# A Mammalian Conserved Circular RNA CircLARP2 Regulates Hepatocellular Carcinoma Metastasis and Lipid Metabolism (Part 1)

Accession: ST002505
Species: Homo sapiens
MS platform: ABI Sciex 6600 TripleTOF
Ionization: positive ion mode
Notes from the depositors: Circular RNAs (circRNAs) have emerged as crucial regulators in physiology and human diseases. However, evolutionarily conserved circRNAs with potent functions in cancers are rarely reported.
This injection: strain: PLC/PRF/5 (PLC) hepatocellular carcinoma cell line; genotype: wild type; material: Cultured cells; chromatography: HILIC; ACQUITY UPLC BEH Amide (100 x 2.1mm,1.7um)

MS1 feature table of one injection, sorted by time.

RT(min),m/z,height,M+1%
0.89,405.087,1.5e6,-
0.89,210.089,1.4e6,-
0.90,431.094,9.3e6,29
0.90,269.201,4.4e6,19
0.90,239.088,4.0e6,-
0.90,200.200,3.1e6,-
0.90,469.050,2.9e6,-
0.90,295.178,2.8e6,-
0.90,317.193,2.7e6,-
0.90,255.062,1.9e6,-
0.90,273.167,1.5e6,-
0.90,333.167,1.5e6,-
0.92,331.208,1.7e6,-
0.93,430.242,3.9e6,-
0.93,234.206,3.1e6,-
0.93,378.320,2.9e6,-
0.93,320.279,2.0e6,-
0.95,266.151,2.6e6,-
0.95,372.250,1.9e6,-
0.96,328.224,3.8e6,-
0.96,241.133,2.7e6,-
0.98,273.090,1.0e7,23
0.98,228.232,8.7e6,16
0.98,312.250,4.9e6,-
0.98,228.195,3.1e6,-
0.98,356.276,3.0e6,-
0.98,213.113,1.7e6,-
0.99,202.216,6.0e6,-
0.99,212.126,2.8e6,-
0.99,350.208,2.2e6,-
0.99,352.224,1.4e6,-
0.99,250.177,1.4e6,-
0.99,477.224,1.4e6,-
1.01,475.208,1.9e6,-
1.01,272.258,1.6e6,-
1.02,453.167,5.8e6,-
1.04,477.379,2.2e7,31
1.04,211.122,2.2e7,-
1.04,436.316,1.8e7,26
1.04,393.285,1.1e7,23
1.04,415.210,8.2e6,-
1.04,460.268,8.2e6,38
1.04,463.363,7.2e6,-
1.04,421.316,7.1e6,27
1.04,449.348,6.1e6,39
1.04,260.258,3.1e6,-
1.04,342.263,1.5e6,-
1.04,334.234,1.4e6,-
1.05,461.229,1.5e7,29
1.05,348.310,9.1e6,-
1.05,428.334,6.4e6,-
1.05,450.378,4.6e6,-
1.07,400.281,3.4e6,-
1.07,459.213,2.2e6,-
1.10,300.289,1.2e7,26
1.10,359.182,5.1e6,-
1.10,291.242,3.5e6,-
1.10,621.533,2.6e6,-
1.11,445.255,1.7e7,-
1.11,466.315,3.5e6,-
1.13,296.255,1.1e7,-
1.13,344.279,4.5e6,-
1.14,577.508,3.6e6,-
1.15,334.294,1.5e7,-
1.15,217.858,2.6e6,-
1.16,231.251,1.1e7,-
1.16,468.331,6.4e6,-
1.16,443.239,3.9e6,-
1.16,245.266,3.1e6,-
1.16,212.237,3.2e6,-
1.16,246.152,2.2e6,-
1.17,316.284,4.4e6,-
1.17,200.237,3.8e6,-
1.17,214.252,3.2e6,-
1.17,469.334,1.5e6,-
1.17,261.221,1.4e6,-
1.17,244.263,1.4e7,-
1.17,446.258,5.6e6,-
1.17,258.279,3.4e6,-
1.17,334.213,1.4e6,-
1.18,332.315,3.8e6,-
1.18,209.096,2.8e6,-
1.20,278.247,3.5e6,-
1.20,370.294,3.2e6,-
1.20,358.294,1.7e6,-
1.21,304.299,7.1e6,25
1.21,286.310,6.9e6,22
1.23,363.279,2.7e6,-
1.24,254.247,2.1e7,17
1.29,304.284,6.8e6,20
1.29,542.323,4.1e6,34
1.31,434.383,9.4e6,25
1.32,290.283,2.8e6,-
1.32,492.308,1.5e6,-
1.34,412.339,1.1e7,33
1.34,328.320,3.6e6,23
1.34,232.111,2.5e6,-
1.35,368.313,2.1e7,26
1.35,320.255,1.7e7,18
1.35,324.287,6.8e6,16
